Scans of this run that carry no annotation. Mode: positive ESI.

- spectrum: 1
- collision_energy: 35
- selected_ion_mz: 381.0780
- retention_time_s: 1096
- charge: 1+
291.200 (1.000)
363.189 (0.760)
219.089 (0.361)
200.838 (0.345)
368.942 (0.197)
367.082 (0.178)
299.313 (0.142)
335.226 (0.129)
328.149 (0.094)
235.235 (0.090)
345.149 (0.085)
362.043 (0.070)
261.991 (0.064)
312.209 (0.064)
248.717 (0.061)
325.022 (0.054)
267.254 (0.052)
147.025 (0.051)
164.064 (0.050)
183.105 (0.046)
333.235 (0.045)
311.251 (0.039)

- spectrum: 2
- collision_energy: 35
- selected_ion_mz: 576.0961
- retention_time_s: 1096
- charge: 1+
486.028 (1.000)
456.070 (0.722)
396.012 (0.641)
557.919 (0.417)
413.878 (0.272)
293.901 (0.162)
324.057 (0.125)
515.997 (0.121)
485.389 (0.102)
276.131 (0.058)
539.970 (0.057)
546.350 (0.047)
487.104 (0.039)
366.100 (0.035)
438.046 (0.032)
378.066 (0.030)
522.260 (0.021)

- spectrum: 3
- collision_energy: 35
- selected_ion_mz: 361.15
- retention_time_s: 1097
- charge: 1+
343.201 (1.000)
325.913 (0.903)
344.106 (0.516)
325.252 (0.376)
270.960 (0.136)
342.290 (0.126)
305.134 (0.108)
180.895 (0.075)
308.006 (0.074)
324.275 (0.063)
280.120 (0.048)
307.118 (0.047)
235.029 (0.040)
299.239 (0.036)
316.963 (0.033)
199.049 (0.032)
301.090 (0.031)
277.806 (0.030)
319.376 (0.030)
333.346 (0.030)
261.074 (0.028)
198.085 (0.027)

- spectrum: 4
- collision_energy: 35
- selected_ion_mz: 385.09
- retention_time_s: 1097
367.128 (1.000)
294.944 (0.727)
324.986 (0.583)
349.030 (0.331)
276.999 (0.326)
265.017 (0.076)
258.981 (0.065)
307.181 (0.061)
336.932 (0.058)
330.863 (0.050)
310.301 (0.035)
289.113 (0.023)
339.402 (0.022)
323.226 (0.022)

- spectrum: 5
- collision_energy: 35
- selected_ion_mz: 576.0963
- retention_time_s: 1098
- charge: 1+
486.147 (1.000)
396.033 (0.729)
557.782 (0.725)
413.990 (0.630)
456.135 (0.543)
294.191 (0.264)
516.291 (0.149)
485.492 (0.096)
461.674 (0.093)
501.253 (0.093)
539.962 (0.088)
468.105 (0.082)
546.102 (0.069)
504.656 (0.059)
366.138 (0.053)
537.571 (0.050)
324.184 (0.048)
359.865 (0.043)
306.195 (0.042)
377.802 (0.036)
466.965 (0.035)

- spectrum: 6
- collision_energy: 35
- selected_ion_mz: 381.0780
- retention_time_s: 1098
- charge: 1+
290.307 (1.000)
291.132 (0.665)
363.162 (0.463)
367.112 (0.293)
315.363 (0.216)
371.920 (0.212)
358.889 (0.162)
312.270 (0.146)
218.832 (0.139)
284.313 (0.107)
320.841 (0.091)
201.029 (0.071)
295.040 (0.069)
298.253 (0.055)
270.959 (0.053)
249.115 (0.051)
340.131 (0.046)
282.145 (0.041)
336.978 (0.039)
273.058 (0.038)
351.062 (0.038)
345.426 (0.032)

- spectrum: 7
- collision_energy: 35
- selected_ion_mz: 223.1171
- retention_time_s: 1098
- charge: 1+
204.990 (1.000)
176.978 (0.600)
162.975 (0.203)
186.920 (0.172)
195.070 (0.098)
207.012 (0.090)
158.979 (0.075)
168.996 (0.056)
156.859 (0.053)
97.009 (0.051)
193.053 (0.045)
144.965 (0.041)
181.090 (0.033)
149.060 (0.029)
155.030 (0.028)
134.889 (0.028)
126.896 (0.028)
156.098 (0.023)
179.137 (0.023)
160.847 (0.022)

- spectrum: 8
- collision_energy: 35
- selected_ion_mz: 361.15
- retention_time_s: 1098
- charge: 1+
326.024 (1.000)
343.882 (0.713)
325.358 (0.591)
343.088 (0.334)
289.715 (0.128)
277.844 (0.096)
307.988 (0.077)
198.097 (0.058)
314.938 (0.046)
288.169 (0.043)
333.225 (0.038)
280.189 (0.037)
271.240 (0.032)
259.751 (0.030)
307.383 (0.028)
306.778 (0.022)
180.893 (0.020)

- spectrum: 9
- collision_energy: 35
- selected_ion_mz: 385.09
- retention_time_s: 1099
367.107 (1.000)
294.997 (0.642)
325.110 (0.527)
276.982 (0.359)
349.105 (0.326)
259.099 (0.073)
306.888 (0.047)
337.133 (0.043)
265.084 (0.035)
318.938 (0.029)
331.230 (0.024)
223.224 (0.020)

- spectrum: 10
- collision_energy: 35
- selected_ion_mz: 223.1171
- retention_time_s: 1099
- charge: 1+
204.976 (1.000)
176.926 (0.503)
187.019 (0.257)
162.948 (0.239)
195.164 (0.114)
207.124 (0.093)
158.875 (0.064)
181.115 (0.062)
96.956 (0.048)
193.141 (0.036)
157.022 (0.030)
150.954 (0.023)
168.835 (0.022)

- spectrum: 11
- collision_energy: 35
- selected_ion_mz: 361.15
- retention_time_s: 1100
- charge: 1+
343.274 (1.000)
326.077 (0.784)
343.971 (0.677)
325.379 (0.307)
315.205 (0.171)
289.995 (0.125)
271.156 (0.094)
300.766 (0.071)
181.101 (0.065)
307.704 (0.060)
280.154 (0.059)
216.990 (0.048)
334.281 (0.047)
289.325 (0.046)
333.256 (0.046)
319.218 (0.045)
198.188 (0.039)
273.142 (0.039)
207.180 (0.038)
330.847 (0.034)
251.085 (0.032)
308.381 (0.030)

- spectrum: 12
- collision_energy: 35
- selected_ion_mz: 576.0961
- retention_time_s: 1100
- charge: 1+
486.103 (1.000)
396.150 (0.642)
557.785 (0.467)
456.210 (0.422)
294.111 (0.286)
414.200 (0.124)
467.795 (0.116)
276.067 (0.109)
195.966 (0.094)
516.198 (0.057)
384.209 (0.057)
426.517 (0.053)
380.298 (0.046)
405.125 (0.044)
378.147 (0.043)
454.483 (0.040)
348.290 (0.036)
324.013 (0.035)
527.741 (0.024)
540.635 (0.024)

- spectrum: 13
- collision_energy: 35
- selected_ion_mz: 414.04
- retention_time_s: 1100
324.064 (1.000)
395.845 (0.346)
294.046 (0.167)
396.459 (0.113)
353.778 (0.084)
377.760 (0.051)

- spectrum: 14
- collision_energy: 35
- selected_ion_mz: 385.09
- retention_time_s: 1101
367.052 (1.000)
295.007 (0.661)
325.087 (0.466)
276.860 (0.382)
348.982 (0.350)
306.900 (0.089)
259.005 (0.079)
366.384 (0.061)
336.972 (0.049)
357.311 (0.048)
330.958 (0.040)
223.103 (0.033)
301.025 (0.032)
264.988 (0.028)
288.959 (0.022)

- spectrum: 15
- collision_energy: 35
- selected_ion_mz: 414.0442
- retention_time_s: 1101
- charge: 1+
324.115 (1.000)
395.856 (0.421)
294.085 (0.182)
377.954 (0.084)
353.749 (0.046)
396.795 (0.027)

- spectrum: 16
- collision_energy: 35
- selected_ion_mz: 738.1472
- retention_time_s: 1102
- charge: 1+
456.250 (1.000)
396.186 (0.481)
575.862 (0.278)
377.875 (0.233)
598.600 (0.229)
720.190 (0.161)
708.496 (0.125)
634.314 (0.120)
619.231 (0.091)
486.066 (0.072)
414.346 (0.071)
558.053 (0.069)
648.184 (0.068)
510.271 (0.050)
275.743 (0.048)
438.073 (0.043)
394.957 (0.036)
288.139 (0.034)
630.057 (0.027)
540.214 (0.023)

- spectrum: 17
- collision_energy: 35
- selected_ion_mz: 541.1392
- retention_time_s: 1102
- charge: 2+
739.050 (1.000)
370.074 (0.762)
576.839 (0.196)
289.107 (0.165)
451.235 (0.106)
679.046 (0.089)
648.988 (0.060)
396.850 (0.056)
288.458 (0.053)
324.864 (0.046)
459.991 (0.045)
280.126 (0.043)
523.337 (0.042)
516.939 (0.037)
361.144 (0.036)
342.724 (0.035)
740.161 (0.030)
737.062 (0.029)

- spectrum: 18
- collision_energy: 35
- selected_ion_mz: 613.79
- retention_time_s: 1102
443.381 (1.000)
353.165 (0.967)
523.563 (0.578)
442.325 (0.438)
270.159 (0.360)
543.601 (0.337)
432.932 (0.334)
549.624 (0.241)
355.363 (0.172)

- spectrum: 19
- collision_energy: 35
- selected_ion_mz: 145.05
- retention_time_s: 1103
126.905 (1.000)
98.978 (0.182)
84.870 (0.038)

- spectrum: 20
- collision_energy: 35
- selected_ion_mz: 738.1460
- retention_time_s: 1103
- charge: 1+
396.046 (1.000)
558.026 (0.947)
456.227 (0.464)
576.049 (0.421)
554.391 (0.398)
720.038 (0.313)
276.115 (0.218)
324.727 (0.183)
679.073 (0.150)
454.362 (0.132)
666.863 (0.124)
566.674 (0.110)
277.070 (0.093)
732.760 (0.081)
539.741 (0.063)
486.229 (0.050)
251.923 (0.050)
413.934 (0.042)
480.116 (0.042)

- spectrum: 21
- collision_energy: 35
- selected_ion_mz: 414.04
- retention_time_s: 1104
324.011 (1.000)
395.986 (0.743)
294.033 (0.238)
353.130 (0.184)
378.044 (0.164)
354.130 (0.084)
397.024 (0.072)
276.130 (0.047)
269.869 (0.046)
135.115 (0.030)
302.320 (0.025)
366.158 (0.025)
266.133 (0.023)

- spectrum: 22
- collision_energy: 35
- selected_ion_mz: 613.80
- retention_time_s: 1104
443.062 (1.000)
433.069 (0.743)
523.121 (0.566)
450.537 (0.491)
551.712 (0.171)
416.259 (0.148)
253.299 (0.142)
425.056 (0.091)
325.328 (0.080)
441.804 (0.079)
541.255 (0.053)
498.168 (0.052)

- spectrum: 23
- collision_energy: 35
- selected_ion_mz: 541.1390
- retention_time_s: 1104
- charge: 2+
739.043 (1.000)
370.096 (0.837)
289.040 (0.180)
576.994 (0.170)
369.477 (0.097)
451.151 (0.086)
396.955 (0.075)
619.068 (0.052)
324.736 (0.045)
679.109 (0.033)
456.858 (0.029)
280.027 (0.028)
740.024 (0.026)
522.253 (0.025)
516.828 (0.023)
487.041 (0.022)
459.961 (0.021)

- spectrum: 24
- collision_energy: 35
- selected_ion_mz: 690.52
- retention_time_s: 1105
558.292 (1.000)
591.558 (0.729)
445.236 (0.672)

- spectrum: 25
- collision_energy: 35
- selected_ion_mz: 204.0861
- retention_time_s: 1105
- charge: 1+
167.930 (1.000)
186.026 (0.639)
113.931 (0.623)
125.885 (0.421)
143.932 (0.412)
137.994 (0.249)
156.002 (0.226)
144.966 (0.145)
95.993 (0.139)
187.070 (0.103)
126.987 (0.099)
150.072 (0.082)
83.907 (0.066)
162.067 (0.056)
110.022 (0.033)
163.004 (0.031)
96.989 (0.031)
84.928 (0.028)

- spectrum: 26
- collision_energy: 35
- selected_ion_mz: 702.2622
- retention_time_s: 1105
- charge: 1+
684.294 (1.000)
476.840 (0.735)

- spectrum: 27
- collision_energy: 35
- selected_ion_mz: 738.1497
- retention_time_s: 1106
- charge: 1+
456.186 (1.000)
486.259 (0.544)
558.048 (0.496)
576.246 (0.377)
575.574 (0.256)
679.278 (0.236)
648.899 (0.214)
647.752 (0.185)
689.548 (0.147)
414.055 (0.115)
366.121 (0.110)
720.160 (0.107)
396.076 (0.095)
535.440 (0.084)
537.185 (0.077)
473.323 (0.077)
454.693 (0.068)

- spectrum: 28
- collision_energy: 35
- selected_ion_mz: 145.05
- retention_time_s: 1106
126.854 (1.000)
98.953 (0.156)
84.937 (0.031)

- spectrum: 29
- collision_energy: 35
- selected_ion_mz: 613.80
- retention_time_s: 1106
443.199 (1.000)
442.092 (0.219)
578.150 (0.123)
577.298 (0.119)
433.160 (0.099)
444.323 (0.094)
523.459 (0.086)
362.235 (0.074)
595.007 (0.060)
576.663 (0.056)
337.092 (0.051)
434.106 (0.042)
277.217 (0.033)
582.693 (0.029)
446.010 (0.022)

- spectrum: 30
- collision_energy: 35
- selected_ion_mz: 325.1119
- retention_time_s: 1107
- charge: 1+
288.933 (1.000)
268.131 (0.434)
306.972 (0.237)
270.984 (0.207)
269.283 (0.176)
162.877 (0.153)
259.000 (0.117)
144.867 (0.080)
253.030 (0.064)
126.884 (0.057)
228.998 (0.042)
241.077 (0.035)
247.143 (0.034)
258.259 (0.030)
216.932 (0.028)
222.966 (0.026)

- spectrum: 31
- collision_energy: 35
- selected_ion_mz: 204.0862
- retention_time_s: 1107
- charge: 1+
168.004 (1.000)
113.925 (0.585)
185.953 (0.561)
143.971 (0.389)
125.947 (0.345)
138.033 (0.243)
156.018 (0.203)
145.042 (0.136)
95.926 (0.132)
187.060 (0.092)
150.010 (0.067)
126.998 (0.061)
83.939 (0.058)
162.086 (0.035)
84.905 (0.032)
96.968 (0.030)
174.071 (0.029)
162.969 (0.027)

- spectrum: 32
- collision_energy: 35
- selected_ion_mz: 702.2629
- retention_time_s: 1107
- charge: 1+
540.103 (1.000)

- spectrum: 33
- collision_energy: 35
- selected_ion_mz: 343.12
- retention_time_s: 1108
325.208 (1.000)
289.013 (0.137)
162.896 (0.089)
297.009 (0.086)
251.209 (0.076)
253.242 (0.074)
314.933 (0.066)
307.250 (0.066)
301.216 (0.060)
271.170 (0.057)
269.136 (0.052)
287.164 (0.048)
326.044 (0.046)
217.098 (0.044)
250.208 (0.041)
290.003 (0.037)
247.044 (0.031)
234.143 (0.030)
189.164 (0.030)
241.268 (0.029)
180.794 (0.028)
263.096 (0.027)

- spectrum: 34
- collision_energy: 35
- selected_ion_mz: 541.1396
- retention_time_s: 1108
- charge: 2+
739.082 (1.000)
370.063 (0.731)
289.041 (0.245)
577.073 (0.238)
451.179 (0.130)
559.072 (0.096)
324.750 (0.089)
342.950 (0.052)
397.100 (0.046)
361.119 (0.042)
459.933 (0.036)
619.093 (0.036)
648.990 (0.028)
740.293 (0.025)
522.978 (0.024)
415.023 (0.024)
280.078 (0.022)
294.934 (0.022)
325.775 (0.021)
517.007 (0.021)

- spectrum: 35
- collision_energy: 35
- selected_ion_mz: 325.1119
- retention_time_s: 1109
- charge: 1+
288.986 (1.000)
307.006 (0.316)
270.977 (0.238)
162.890 (0.237)
268.125 (0.201)
288.311 (0.146)
259.078 (0.095)
269.127 (0.087)
144.988 (0.077)
253.029 (0.077)
228.859 (0.076)
126.965 (0.061)
240.893 (0.060)
216.926 (0.054)
247.066 (0.050)
134.957 (0.045)
223.138 (0.032)
199.087 (0.028)

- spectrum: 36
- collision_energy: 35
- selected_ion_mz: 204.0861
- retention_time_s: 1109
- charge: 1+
167.969 (1.000)
186.030 (0.560)
113.964 (0.489)
143.958 (0.335)
125.926 (0.315)
137.937 (0.230)
156.006 (0.203)
144.966 (0.190)
95.944 (0.093)
187.087 (0.075)
126.952 (0.067)
150.025 (0.064)
162.059 (0.047)
84.968 (0.046)
83.937 (0.042)
96.942 (0.023)

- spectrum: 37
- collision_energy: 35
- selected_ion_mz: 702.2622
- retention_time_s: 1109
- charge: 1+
674.375 (1.000)
590.191 (0.995)
531.014 (0.991)
450.365 (0.646)
521.860 (0.632)
596.572 (0.572)
684.493 (0.455)
251.871 (0.373)
515.101 (0.271)
602.338 (0.246)
372.818 (0.244)
343.159 (0.105)

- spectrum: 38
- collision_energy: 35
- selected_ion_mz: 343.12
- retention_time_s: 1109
325.012 (1.000)
324.324 (0.169)
255.278 (0.132)
162.997 (0.109)
283.263 (0.058)
307.201 (0.056)
145.003 (0.045)
308.080 (0.040)
326.130 (0.039)
199.185 (0.039)
216.973 (0.033)
223.068 (0.031)
290.189 (0.029)
333.972 (0.029)
181.004 (0.028)
276.331 (0.027)
315.332 (0.024)
205.052 (0.022)
170.852 (0.022)
258.979 (0.021)

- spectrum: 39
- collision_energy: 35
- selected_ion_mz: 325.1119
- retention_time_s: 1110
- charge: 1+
269.164 (1.000)
289.816 (0.728)
308.185 (0.302)
268.056 (0.231)
272.014 (0.181)
270.267 (0.135)
259.708 (0.111)
163.972 (0.093)
230.148 (0.070)
291.044 (0.066)
163.036 (0.065)
253.937 (0.050)
258.724 (0.039)
235.942 (0.038)
280.081 (0.037)
233.102 (0.032)
228.804 (0.032)
145.132 (0.032)
192.876 (0.029)
136.092 (0.025)
126.963 (0.022)

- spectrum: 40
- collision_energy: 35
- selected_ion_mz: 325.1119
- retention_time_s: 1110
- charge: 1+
288.832 (1.000)
268.160 (0.252)
307.043 (0.231)
270.947 (0.219)
162.902 (0.162)
269.211 (0.147)
144.892 (0.089)
240.941 (0.067)
259.062 (0.064)
228.924 (0.048)
252.945 (0.047)
216.985 (0.045)
126.985 (0.044)
247.043 (0.029)
135.072 (0.028)
222.894 (0.025)
199.119 (0.025)

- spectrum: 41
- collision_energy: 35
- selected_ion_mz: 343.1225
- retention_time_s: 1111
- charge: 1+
325.060 (1.000)
324.391 (0.333)
326.026 (0.137)
271.333 (0.069)
307.163 (0.069)
290.118 (0.060)
250.207 (0.054)
315.030 (0.053)
289.090 (0.047)
216.987 (0.043)
180.834 (0.037)
263.036 (0.031)
221.249 (0.030)
258.804 (0.024)
323.162 (0.024)
265.140 (0.024)
293.946 (0.023)
264.307 (0.023)

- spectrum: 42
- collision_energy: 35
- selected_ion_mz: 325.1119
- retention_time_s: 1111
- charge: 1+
269.167 (1.000)
289.885 (0.425)
268.266 (0.285)
308.050 (0.215)
270.294 (0.191)
272.085 (0.147)
164.025 (0.047)
145.915 (0.039)
163.121 (0.038)
254.317 (0.038)
260.008 (0.032)
236.052 (0.031)
290.797 (0.027)
127.959 (0.027)
213.218 (0.026)
316.895 (0.025)
136.103 (0.025)
308.801 (0.024)
296.076 (0.024)
218.035 (0.022)
216.782 (0.022)

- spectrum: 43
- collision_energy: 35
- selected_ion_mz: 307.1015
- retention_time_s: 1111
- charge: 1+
289.061 (1.000)
271.085 (0.208)
260.935 (0.139)
240.900 (0.116)
279.045 (0.102)
162.943 (0.071)
253.061 (0.057)
229.116 (0.057)
258.973 (0.050)
144.871 (0.047)
127.059 (0.036)
242.983 (0.034)
223.097 (0.032)
174.959 (0.031)
199.048 (0.031)
247.060 (0.029)
211.065 (0.029)
217.150 (0.028)
116.931 (0.026)
213.042 (0.024)

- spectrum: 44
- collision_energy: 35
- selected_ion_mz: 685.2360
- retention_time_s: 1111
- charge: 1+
504.966 (1.000)
514.205 (0.390)
595.000 (0.367)
469.326 (0.344)
667.154 (0.311)
581.625 (0.289)
468.521 (0.271)
564.664 (0.248)
648.698 (0.228)
666.501 (0.214)
449.343 (0.208)
604.346 (0.163)
414.080 (0.139)
486.899 (0.135)
631.379 (0.129)
541.012 (0.094)
649.544 (0.079)
565.354 (0.069)
343.085 (0.060)
493.446 (0.055)

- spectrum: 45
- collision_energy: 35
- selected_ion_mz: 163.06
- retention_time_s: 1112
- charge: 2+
116.884 (1.000)
144.854 (0.931)
134.834 (0.239)
126.904 (0.129)
102.897 (0.080)
114.891 (0.077)
96.943 (0.058)
98.965 (0.038)
84.879 (0.021)

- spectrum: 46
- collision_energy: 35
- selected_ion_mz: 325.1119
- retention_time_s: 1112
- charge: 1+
269.235 (1.000)
289.872 (0.699)
307.965 (0.294)
268.300 (0.210)
270.216 (0.166)
272.002 (0.159)
308.808 (0.091)
260.002 (0.076)
254.005 (0.074)
163.058 (0.073)
247.947 (0.054)
212.012 (0.054)
288.725 (0.053)
134.970 (0.050)
242.159 (0.044)
230.149 (0.042)
163.899 (0.042)
127.025 (0.041)
236.005 (0.030)
213.180 (0.028)
313.756 (0.027)
277.816 (0.024)

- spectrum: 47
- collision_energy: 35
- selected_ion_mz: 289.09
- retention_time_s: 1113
271.040 (1.000)
280.071 (0.857)
253.093 (0.251)
207.977 (0.237)
162.827 (0.140)
144.893 (0.139)
126.941 (0.137)
243.141 (0.111)
199.091 (0.092)
210.954 (0.080)
229.092 (0.075)
222.993 (0.056)
240.750 (0.055)
261.151 (0.050)
187.007 (0.046)
224.945 (0.043)
207.036 (0.036)
180.888 (0.034)
247.027 (0.030)
259.051 (0.029)
216.960 (0.023)

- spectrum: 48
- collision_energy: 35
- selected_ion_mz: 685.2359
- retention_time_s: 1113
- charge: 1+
666.812 (1.000)
443.654 (0.456)
649.045 (0.373)
325.149 (0.265)
567.499 (0.254)
650.065 (0.251)
646.958 (0.236)
342.721 (0.211)
486.165 (0.179)
503.284 (0.145)
619.556 (0.138)
430.312 (0.133)
289.217 (0.130)
589.116 (0.120)
594.878 (0.113)
667.719 (0.110)
505.169 (0.072)
504.281 (0.052)
469.358 (0.047)
523.144 (0.033)

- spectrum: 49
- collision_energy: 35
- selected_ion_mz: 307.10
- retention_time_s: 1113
289.055 (1.000)
270.985 (0.317)
261.114 (0.179)
240.933 (0.118)
162.923 (0.099)
242.982 (0.096)
252.984 (0.086)
229.077 (0.072)
199.051 (0.061)
224.997 (0.058)
278.973 (0.057)
234.780 (0.050)
126.997 (0.045)
144.884 (0.043)
217.016 (0.037)
247.228 (0.031)
203.020 (0.027)
181.023 (0.025)
259.246 (0.024)
265.176 (0.023)
277.055 (0.021)
211.010 (0.021)

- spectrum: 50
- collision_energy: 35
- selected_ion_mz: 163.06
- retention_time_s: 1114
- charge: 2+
116.958 (1.000)
144.855 (0.829)
134.835 (0.279)
126.795 (0.119)
114.851 (0.091)
102.858 (0.061)
98.905 (0.038)
96.905 (0.038)
84.953 (0.035)

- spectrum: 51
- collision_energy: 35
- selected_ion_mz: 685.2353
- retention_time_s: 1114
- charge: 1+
513.597 (1.000)
343.005 (0.584)
489.273 (0.371)
487.237 (0.353)
667.134 (0.286)
373.125 (0.233)
523.264 (0.226)
461.435 (0.134)
505.068 (0.060)

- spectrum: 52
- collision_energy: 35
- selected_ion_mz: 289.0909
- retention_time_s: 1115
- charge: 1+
280.047 (1.000)
271.036 (0.764)
208.053 (0.262)
252.999 (0.135)
243.112 (0.109)
144.881 (0.087)
162.804 (0.086)
199.091 (0.081)
240.877 (0.075)
126.968 (0.072)
229.016 (0.059)
211.049 (0.044)
235.118 (0.039)
222.929 (0.034)
225.024 (0.032)
215.077 (0.027)
258.928 (0.026)
207.180 (0.022)
169.071 (0.021)
261.137 (0.020)

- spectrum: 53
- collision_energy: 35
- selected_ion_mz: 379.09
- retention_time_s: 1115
289.019 (1.000)
279.999 (0.111)
361.103 (0.065)
360.220 (0.049)
369.924 (0.031)
290.041 (0.024)
333.078 (0.021)
343.029 (0.021)

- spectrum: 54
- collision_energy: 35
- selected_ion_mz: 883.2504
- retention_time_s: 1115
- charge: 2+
663.258 (1.000)
1743.158 (0.657)
1683.730 (0.454)
750.107 (0.396)
388.691 (0.308)
1712.411 (0.165)
1634.795 (0.160)
1700.317 (0.140)
499.412 (0.115)

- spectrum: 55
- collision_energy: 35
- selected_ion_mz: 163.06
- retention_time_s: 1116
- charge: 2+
116.922 (1.000)
144.858 (0.992)
134.923 (0.207)
126.911 (0.157)
96.874 (0.077)
102.900 (0.060)
114.972 (0.046)
98.912 (0.043)

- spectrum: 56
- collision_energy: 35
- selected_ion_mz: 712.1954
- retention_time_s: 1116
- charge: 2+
541.096 (1.000)
370.024 (0.306)
540.163 (0.238)
738.942 (0.216)
289.065 (0.129)
469.133 (0.093)
739.672 (0.081)
531.128 (0.073)
576.852 (0.053)
512.121 (0.036)
1008.845 (0.034)
619.111 (0.034)

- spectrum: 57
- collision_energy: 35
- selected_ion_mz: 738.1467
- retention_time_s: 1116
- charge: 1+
397.024 (1.000)
576.930 (0.799)
567.750 (0.765)
618.995 (0.600)
558.963 (0.512)
457.117 (0.498)
649.145 (0.441)
517.020 (0.436)
456.339 (0.348)
486.465 (0.307)
367.089 (0.284)
426.372 (0.242)
537.992 (0.220)
679.146 (0.206)
487.136 (0.193)
396.276 (0.166)
468.863 (0.162)
276.881 (0.152)
336.728 (0.120)
405.954 (0.116)
541.436 (0.114)
630.207 (0.078)

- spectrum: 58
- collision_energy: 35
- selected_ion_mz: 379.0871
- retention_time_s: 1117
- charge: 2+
289.016 (1.000)
280.039 (0.060)
415.084 (0.052)
289.636 (0.039)
360.969 (0.036)
577.033 (0.032)
324.843 (0.024)
298.075 (0.020)

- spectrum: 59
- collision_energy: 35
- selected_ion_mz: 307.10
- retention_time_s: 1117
289.107 (1.000)
271.024 (0.262)
260.996 (0.184)
288.311 (0.097)
240.984 (0.085)
276.815 (0.072)
279.048 (0.071)
162.948 (0.071)
247.136 (0.064)
243.126 (0.062)
259.006 (0.056)
234.983 (0.056)
228.990 (0.056)
198.983 (0.049)
127.141 (0.047)
180.998 (0.039)
265.263 (0.036)
216.924 (0.035)
252.994 (0.034)
224.847 (0.034)
116.886 (0.031)
245.171 (0.029)

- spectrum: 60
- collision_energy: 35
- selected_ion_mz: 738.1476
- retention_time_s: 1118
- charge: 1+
397.017 (1.000)
577.164 (0.964)
486.502 (0.679)
618.967 (0.612)
568.014 (0.598)
517.067 (0.491)
567.379 (0.469)
396.349 (0.314)
559.116 (0.312)
538.131 (0.260)
487.311 (0.216)
576.309 (0.169)
648.573 (0.155)
276.973 (0.153)
336.830 (0.129)
508.587 (0.127)
679.358 (0.122)
307.006 (0.109)
477.367 (0.092)
678.713 (0.086)
415.006 (0.072)
721.400 (0.070)

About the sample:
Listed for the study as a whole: food metagenome, blank sample
Instrument: LTQ-FT (Thermo Fisher Scientific)
Sample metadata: food: Lactic acid bacteria beverages; organism: food metagenome
Dataset: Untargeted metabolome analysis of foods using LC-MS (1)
